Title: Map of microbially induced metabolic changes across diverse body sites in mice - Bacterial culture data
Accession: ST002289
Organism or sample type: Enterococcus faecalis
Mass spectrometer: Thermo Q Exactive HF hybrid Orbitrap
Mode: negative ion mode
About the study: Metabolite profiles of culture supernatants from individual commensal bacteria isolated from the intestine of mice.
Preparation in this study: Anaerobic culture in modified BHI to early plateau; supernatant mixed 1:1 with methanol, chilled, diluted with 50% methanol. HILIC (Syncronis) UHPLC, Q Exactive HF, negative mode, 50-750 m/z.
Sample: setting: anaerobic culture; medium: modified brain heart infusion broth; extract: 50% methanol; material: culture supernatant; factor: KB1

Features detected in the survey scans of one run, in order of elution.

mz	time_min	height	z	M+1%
82.972	6.71	4.5e4	-	-
136.861	6.71	3.6e4	-	-
464.640	6.71	3.2e4	-	-
242.789	6.71	3.0e4	-	-
332.749	6.71	2.7e4	-	-
240.792	6.71	2.2e4	-	-
138.859	6.71	2.2e4	-	-
178.858	6.71	2.0e4	-	-
634.521	6.71	2.0e4	-	-
497.944	6.71	1.8e4	-	-
538.572	6.71	1.7e4	-	-
244.786	6.71	1.4e4	-	-
572.568	6.71	1.3e4	-	-
170.855	6.71	1.3e4	-	-
552.549	6.71	1.3e4	-	-
490.596	6.71	1.3e4	-	-
553.905	6.71	1.2e4	-	-
453.962	6.71	1.2e4	-	-
112.896	6.72	1.1e5	-	-
378.033	6.72	8.3e4	-	-
214.835	6.72	7.1e4	-	-
504.627	6.72	5.9e4	-	-
209.833	6.72	4.8e4	-	-
112.897	6.72	4.7e4	-	-
156.877	6.72	4.2e4	-	-
560.588	6.72	3.9e4	-	-
218.800	6.72	2.2e4	-	-
596.531	6.72	1.9e4	-	-
382.027	6.72	1.6e4	-	-
439.985	6.72	1.6e4	-	-
650.495	6.72	1.6e4	-	-
638.515	6.72	1.5e4	-	-
159.844	6.72	1.4e4	-	-
451.965	6.72	1.3e4	-	-
511.920	6.72	1.3e4	-	-
203.843	6.72	1.3e4	-	-
380.030	6.73	5.4e4	-	-
274.791	6.73	4.9e4	-	-
221.902	6.73	4.2e4	-	-
84.009	6.73	3.1e4	-	-
350.763	6.73	2.7e4	-	-
414.667	6.73	2.6e4	-	-
290.765	6.73	2.0e4	-	-
310.000	6.73	1.8e4	-	-
324.933	6.73	1.5e4	-	-
368.734	6.73	1.2e4	-	-
696.473	6.73	1.1e4	-	-
502.630	6.74	6.7e4	-	-
120.927	6.74	6.5e4	-	-
334.790	6.74	5.8e4	-	-
338.784	6.74	5.8e4	-	-
234.847	6.74	4.8e4	-	-
352.761	6.74	4.4e4	-	-
300.045	6.74	3.7e4	-	-
354.758	6.74	3.0e4	-	-
215.867	6.74	3.0e4	-	-
224.026	6.74	2.8e4	-	-
410.719	6.74	2.7e4	-	-
248.032	6.74	2.4e4	-	-
454.701	6.74	2.4e4	-	-
340.781	6.74	2.2e4	-	-
200.047	6.74	2.2e4	-	-
493.950	6.74	2.1e4	-	-
164.874	6.74	2.1e4	-	-
408.722	6.74	1.9e4	-	-
392.748	6.74	1.7e4	-	-
470.674	6.74	1.7e4	-	-
92.920	6.74	1.4e4	-	-
555.902	6.74	1.3e4	-	-
96.939	6.74	1.1e4	-	-
222.029	6.75	1.1e5	-	-
92.944	6.75	9.9e4	-	-
289.943	6.75	6.2e4	-	-
500.633	6.75	4.6e4	-	-
291.940	6.75	4.1e4	-	-
558.591	6.75	3.0e4	-	-
299.972	6.75	2.8e4	-	-
217.864	6.75	2.4e4	-	-
222.100	6.75	2.2e4	-	-
324.912	6.75	1.9e4	-	-
147.044	6.75	1.7e4	-	-
321.074	6.75	1.6e4	-	-
223.899	6.75	1.5e4	-	-
130.874	6.75	1.4e4	-	-
582.553	6.75	1.4e4	-	-
426.693	6.75	1.3e4	-	-
96.939	6.75	1.2e4	-	-
428.690	6.75	1.1e4	-	-
178.903	6.75	1.1e4	-	-
92.944	6.76	1.1e5	-	-
562.585	6.76	3.6e4	-	-
336.168	6.76	2.1e4	-	-
412.716	6.76	2.0e4	-	-
326.909	6.76	1.8e4	-	-
92.911	6.77	9.1e4	-	-
183.847	6.77	4.5e4	-	-
185.844	6.77	3.3e4	-	-
204.042	6.77	2.6e4	-	-
290.016	6.77	2.0e4	-	-
453.233	6.77	1.7e4	-	-
120.928	6.77	1.4e4	-	-
121.943	6.77	1.3e4	-	-
466.680	6.78	1.1e4	-	-
336.787	6.79	8.9e4	-	-
279.108	6.79	7.6e4	1	15
222.867	6.79	6.5e4	-	-
292.805	6.79	5.9e4	-	-
482.296	6.79	5.7e4	1	20
94.942	6.79	4.4e4	-	-
112.963	6.79	4.2e4	-	-
396.742	6.79	3.5e4	2	78
282.822	6.79	2.6e4	-	-
452.703	6.79	2.5e4	-	-
102.937	6.79	2.4e4	-	-
489.269	6.79	2.3e4	1	34
525.246	6.79	2.0e4	-	-
237.100	6.79	1.7e4	-	-
398.739	6.79	1.7e4	-	-
238.841	6.79	1.6e4	-	-
462.732	6.79	1.5e4	-	-
456.698	6.79	1.4e4	-	-
450.706	6.79	1.3e4	-	-
472.671	6.79	1.1e4	-	-
556.311	6.80	5.1e4	-	-
330.202	6.80	4.6e4	-	-
344.818	6.80	4.4e4	-	-
296.799	6.80	3.9e4	-	-
394.745	6.80	3.7e4	-	-
102.976	6.80	3.0e4	-	-
404.774	6.80	2.6e4	-	-
468.677	6.80	2.2e4	-	-
306.828	6.80	2.0e4	-	-
633.323	6.80	1.7e4	-	-
512.659	6.80	1.4e4	-	-
464.729	6.80	1.1e4	-	-
290.927	6.81	1.5e4	-	-
292.924	6.81	1.2e4	-	-
259.082	6.81	1.2e4	-	-
346.815	6.82	5.7e4	-	-
453.192	6.82	3.9e4	-	-
348.812	6.82	2.7e4	-	-
366.178	6.82	2.4e4	-	-
164.909	6.82	1.9e4	-	-
455.189	6.82	1.4e4	-	-
104.933	6.82	1.1e4	-	-
280.825	6.83	1.1e5	-	-
128.877	6.83	8.6e4	-	-
417.216	6.83	6.6e4	1	22
419.205	6.83	6.4e4	1	25
302.834	6.83	6.3e4	-	-
290.854	6.83	5.4e4	-	-
246.873	6.83	4.1e4	-	-
414.803	6.83	3.0e4	-	-
499.145	6.83	2.7e4	-	-
235.108	6.83	2.3e4	-	-
430.776	6.83	2.1e4	-	-
412.806	6.83	2.0e4	-	-
406.771	6.83	2.0e4	-	-
174.864	6.83	2.0e4	-	-
360.792	6.83	2.0e4	-	-
257.077	6.83	1.8e4	-	-
357.213	6.83	1.7e4	-	-
402.777	6.83	1.4e4	-	-
364.786	6.83	1.4e4	-	-
488.735	6.83	1.4e4	-	-
432.773	6.83	1.2e4	-	-
324.019	6.83	1.2e4	-	-
422.745	6.83	1.2e4	-	-
124.885	6.83	1.1e4	-	-
162.912	6.84	1.1e5	-	-
441.187	6.84	9.6e4	1	18
257.956	6.84	9.2e4	-	-
112.963	6.84	6.5e4	-	-
304.831	6.84	5.7e4	-	-
113.007	6.84	5.5e4	-	-
372.818	6.84	2.7e4	-	-
438.808	6.84	2.1e4	-	-
509.174	6.84	1.9e4	-	-
501.142	6.84	1.8e4	-	-
557.315	6.84	1.6e4	-	-
472.761	6.84	1.4e4	-	-
216.035	6.84	1.2e4	-	-
74.962	6.84	1.1e4	-	-
265.987	6.85	9.6e4	1	8
188.045	6.85	8.5e4	-	-
312.863	6.85	6.8e4	-	-
146.982	6.85	6.7e4	-	-
293.149	6.85	5.2e4	-	-
364.197	6.85	4.8e4	-	-
61.988	6.85	3.7e4	-	-
232.896	6.85	3.1e4	-	-
370.821	6.85	2.7e4	-	-
190.042	6.85	2.1e4	-	-
446.020	6.85	1.1e4	-	-
283.162	6.86	1.0e5	-	-
451.215	6.86	8.1e4	1	24
354.847	6.86	6.3e4	-	-
366.873	6.86	6.1e4	-	-
356.844	6.86	5.8e4	-	-
244.876	6.86	5.3e4	-	-
286.176	6.86	4.3e4	-	-
422.834	6.86	3.3e4	-	-
242.100	6.86	3.1e4	-	-
296.064	6.86	2.8e4	-	-
300.883	6.86	2.6e4	-	-
382.847	6.86	2.6e4	-	-
358.841	6.86	2.3e4	-	-
148.979	6.86	2.3e4	-	-
179.055	6.86	2.2e4	-	-
519.202	6.86	1.9e4	-	-
440.805	6.86	1.9e4	-	-
390.059	6.86	1.6e4	-	-
428.779	6.86	1.5e4	-	-
482.790	6.86	1.4e4	-	-
480.793	6.86	1.3e4	-	-
426.828	6.86	1.2e4	-	-
141.967	6.86	1.1e4	-	-
172.940	6.87	1.1e5	-	-
364.876	6.87	9.5e4	-	-
388.062	6.87	5.0e4	-	-
314.860	6.87	4.6e4	-	-
380.850	6.87	3.9e4	-	-
586.239	6.87	3.5e4	1	37
424.831	6.87	3.3e4	-	-
102.976	6.87	2.8e4	-	-
456.049	6.87	1.7e4	-	-
104.961	6.87	1.6e4	-	-
506.795	6.87	1.5e4	-	-
415.200	6.87	1.5e4	-	-
416.800	6.87	1.3e4	-	-
498.764	6.87	1.3e4	-	-
328.837	6.87	1.2e4	-	-
374.831	6.87	1.1e4	-	-
113.008	6.89	6.1e4	-	-
434.860	6.89	3.3e4	-	-
448.837	6.89	2.6e4	-	-
450.834	6.89	1.9e4	-	-
490.822	6.89	1.7e4	-	-
229.155	6.89	1.6e4	-	-
508.792	6.89	1.3e4	-	-
254.904	6.90	9.4e4	-	-
432.863	6.90	4.9e4	-	-
157.870	6.90	3.8e4	-	-
256.901	6.90	2.8e4	-	-
248.886	6.90	2.6e4	-	-
500.850	6.90	2.5e4	-	-
92.920	6.90	1.8e4	-	-
150.055	6.90	1.8e4	-	-
492.819	6.90	1.7e4	-	-
654.226	6.90	1.3e4	-	-
324.888	6.91	4.2e4	-	-
316.873	6.91	3.0e4	-	-
384.860	6.91	2.3e4	-	-
136.861	6.91	2.1e4	-	-
502.847	6.91	1.9e4	-	-
516.824	6.91	1.8e4	-	-
568.837	6.91	1.6e4	-	-
518.821	6.91	1.4e4	-	-
406.852	6.91	1.3e4	-	-
584.811	6.91	1.1e4	-	-
112.963	6.92	1.1e5	-	-
180.066	6.92	2.3e4	-	-
112.975	6.92	2.1e4	3	37
442.892	6.93	9.9e4	-	-
390.879	6.93	7.4e4	-	-
458.866	6.93	5.4e4	-	-
510.879	6.93	5.0e4	-	-
526.853	6.93	3.8e4	-	-
444.889	6.93	3.2e4	-	-
578.866	6.93	2.7e4	-	-
392.876	6.93	2.4e4	-	-
460.863	6.93	2.0e4	-	-
512.876	6.93	1.8e4	-	-
594.840	6.93	1.6e4	-	-
338.865	6.93	1.5e4	-	-
474.840	6.93	1.4e4	-	-
459.994	6.93	1.1e4	-	-
527.981	6.93	1.1e4	-	-
596.268	6.94	8.5e4	1	25
411.990	6.94	3.0e4	-	-
216.134	6.94	1.8e4	-	-
418.009	6.94	1.6e4	-	-
303.971	6.94	1.1e4	-	-
274.021	6.94	1.1e4	-	-
266.061	6.95	9.5e4	1	12
334.048	6.95	6.4e4	1	9
402.035	6.95	4.5e4	-	-
361.105	6.95	3.3e4	-	-
470.022	6.95	3.2e4	-	-
199.077	6.95	3.1e4	-	-
159.869	6.95	3.0e4	-	-
538.009	6.95	2.3e4	-	-
113.989	6.95	1.6e4	-	-
485.996	6.95	1.4e4	-	-
528.850	6.95	1.2e4	-	-
732.242	6.95	1.2e4	-	-
214.048	6.95	1.2e4	-	-
547.965	6.95	1.2e4	-	-
344.003	6.96	3.4e4	-	-
664.255	6.96	2.8e4	1	32
527.213	6.96	2.1e4	-	-
479.978	6.96	2.1e4	-	-
672.856	6.96	1.6e4	-	-
129.962	6.96	1.5e4	-	-
254.161	6.96	1.5e4	-	-
605.997	6.96	1.4e4	-	-
287.970	6.96	1.3e4	-	-
580.863	6.96	1.1e4	-	-
553.983	6.96	1.1e4	-	-
350.022	6.96	1.1e4	-	-
394.889	6.97	1.0e5	1	9
536.882	6.97	8.6e4	1	11
196.946	6.97	7.7e4	-	-
588.895	6.97	5.5e4	1	12
348.894	6.97	4.4e4	-	-
604.869	6.97	4.1e4	1	15
416.881	6.97	3.0e4	-	-
280.907	6.97	2.5e4	-	-
342.875	6.97	2.2e4	-	-
534.065	6.97	2.1e4	-	-
656.882	6.97	2.1e4	-	-
552.856	6.97	1.9e4	-	-
530.863	6.97	1.5e4	-	-
337.098	6.97	1.5e4	-	-
478.850	6.97	1.2e4	-	-
368.032	6.97	1.1e4	-	-
269.111	6.98	4.9e4	1	11
346.062	6.98	3.3e4	-	-
462.876	6.98	3.2e4	-	-
484.868	6.98	3.2e4	-	-
224.998	6.98	3.2e4	-	-
334.176	6.98	3.0e4	-	-
327.968	6.98	3.0e4	-	-
292.985	6.98	2.9e4	-	-
259.981	6.98	2.8e4	-	-
360.972	6.98	2.1e4	-	-
556.046	6.98	1.8e4	-	-
129.975	6.98	1.7e4	-	-
181.965	6.98	1.6e4	-	-
395.955	6.98	1.4e4	-	-
159.869	7.00	4.2e4	-	-
550.039	7.00	1.3e4	-	-
151.996	7.01	1.6e4	-	-
112.963	7.02	9.2e4	-	-
397.014	7.02	2.5e4	-	-
414.049	7.02	1.7e4	-	-
113.007	7.03	1.1e5	-	-
84.990	7.03	8.5e4	-	-
423.017	7.03	8.1e4	1	16
543.017	7.03	5.9e4	1	22
329.027	7.03	5.2e4	1	17
491.004	7.03	4.8e4	-	-
261.040	7.03	4.8e4	-	-
344.217	7.03	3.7e4	1	20
558.991	7.03	3.1e4	1	19
611.004	7.03	2.8e4	1	15
497.140	7.03	2.8e4	-	-
225.063	7.03	2.5e4	-	-
416.998	7.03	2.3e4	-	-
488.187	7.03	1.9e4	1	20
465.001	7.03	1.7e4	-	-
626.978	7.03	1.6e4	-	-
565.127	7.03	1.6e4	-	-
484.985	7.03	1.5e4	-	-
506.978	7.03	1.1e4	-	-
293.051	7.04	4.4e4	-	-
429.152	7.04	4.2e4	-	-
349.011	7.04	3.3e4	-	-
169.069	7.04	2.2e4	-	-
263.037	7.04	2.0e4	-	-
112.995	7.04	1.8e4	-	-
678.992	7.04	1.8e4	-	-
309.024	7.04	1.6e4	-	-
116.050	7.04	1.5e4	-	-
552.973	7.04	1.2e4	-	-
249.087	7.04	1.1e4	-	-
249.807	7.05	2.0e4	-	-
556.174	7.05	1.3e4	-	-
488.059	7.06	2.6e4	-	-
410.863	7.06	2.5e4	-	-
256.919	7.06	1.2e4	-	-
376.186	7.07	2.7e4	1	21
471.280	7.07	2.6e4	1	24
149.046	7.07	1.6e4	-	-
101.024	7.07	1.1e4	-	-
130.957	7.08	5.0e4	-	-
239.076	7.08	4.5e4	-	-
328.902	7.08	1.4e4	-	-
353.068	7.08	1.1e4	-	-
569.255	7.10	1.4e4	-	-
429.216	7.11	2.1e4	-	-
356.138	7.11	2.0e4	-	-
571.940	7.11	1.4e4	-	-
273.988	7.11	1.2e4	-	-
623.953	7.11	1.2e4	-	-
217.029	7.11	1.2e4	-	-
419.992	7.12	1.1e5	1	9
319.075	7.12	9.1e4	1	9
293.973	7.12	8.8e4	1	8
232.004	7.12	8.1e4	1	6
